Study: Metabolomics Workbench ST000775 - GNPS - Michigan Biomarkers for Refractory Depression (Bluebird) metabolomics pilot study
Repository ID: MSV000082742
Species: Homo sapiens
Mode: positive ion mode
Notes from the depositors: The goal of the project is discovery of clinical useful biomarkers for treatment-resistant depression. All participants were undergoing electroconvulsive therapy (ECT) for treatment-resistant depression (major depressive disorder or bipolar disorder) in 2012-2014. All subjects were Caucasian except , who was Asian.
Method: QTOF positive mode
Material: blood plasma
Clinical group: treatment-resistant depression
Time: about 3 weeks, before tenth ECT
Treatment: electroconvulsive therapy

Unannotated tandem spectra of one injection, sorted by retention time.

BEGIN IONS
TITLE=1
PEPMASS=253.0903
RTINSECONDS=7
59.063 364
116.968 714
134.978 61
195.036 999
253.088 120
END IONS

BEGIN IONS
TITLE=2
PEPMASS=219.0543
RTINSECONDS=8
54.985 56
98.971 999
158.989 217
159.026 195
END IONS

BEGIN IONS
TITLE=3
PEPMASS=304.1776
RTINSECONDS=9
69.036 83
98.978 53
111.118 45
113.060 999
199.171 40
262.981 85
287.150 201
304.177 195
END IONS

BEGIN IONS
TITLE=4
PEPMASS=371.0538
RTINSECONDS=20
59.060 146
116.962 427
129.051 155
195.025 999
268.250 302
268.938 190
280.204 132
297.229 172
317.040 216
353.021 198
END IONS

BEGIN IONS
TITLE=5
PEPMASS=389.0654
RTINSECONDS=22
116.968 292
134.977 43
195.036 999
371.055 242
389.063 95
END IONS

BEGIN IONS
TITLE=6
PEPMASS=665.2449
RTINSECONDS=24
315.084 401
315.119 999
333.094 467
443.125 480
511.174 255
529.183 772
587.189 457
605.209 270
629.193 460
647.205 872
END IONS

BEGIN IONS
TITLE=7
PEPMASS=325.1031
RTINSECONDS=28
59.063 46
136.942 263
144.927 54
160.040 152
160.902 999
218.870 44
243.017 304
264.921 98
279.011 50
308.207 684
END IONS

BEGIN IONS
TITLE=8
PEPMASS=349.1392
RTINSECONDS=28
59.064 18
112.896 12
128.948 39
144.934 103
160.907 14
267.076 56
267.110 37
307.976 40
349.143 999
END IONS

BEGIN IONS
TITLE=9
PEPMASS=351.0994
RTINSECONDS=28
59.063 50
104.998 168
105.008 45
136.941 51
186.997 90
252.920 52
257.166 70
334.218 40
351.104 999
END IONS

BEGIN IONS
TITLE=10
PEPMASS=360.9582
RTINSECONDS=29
136.974 237
196.873 190
240.974 157
278.948 999
278.962 604
301.035 117
301.042 264
301.082 176
301.151 234
316.970 240
END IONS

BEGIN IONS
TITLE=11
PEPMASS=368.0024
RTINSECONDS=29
149.030 32
164.961 174
236.032 139
278.003 280
278.028 43
321.990 134
322.008 162
351.182 73
351.240 97
368.000 999
END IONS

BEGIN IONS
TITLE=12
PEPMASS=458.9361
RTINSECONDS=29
73.076 373
294.932 999
297.058 301
376.920 875
376.938 635
376.967 706
398.948 348
398.997 348
399.113 261
458.932 358
END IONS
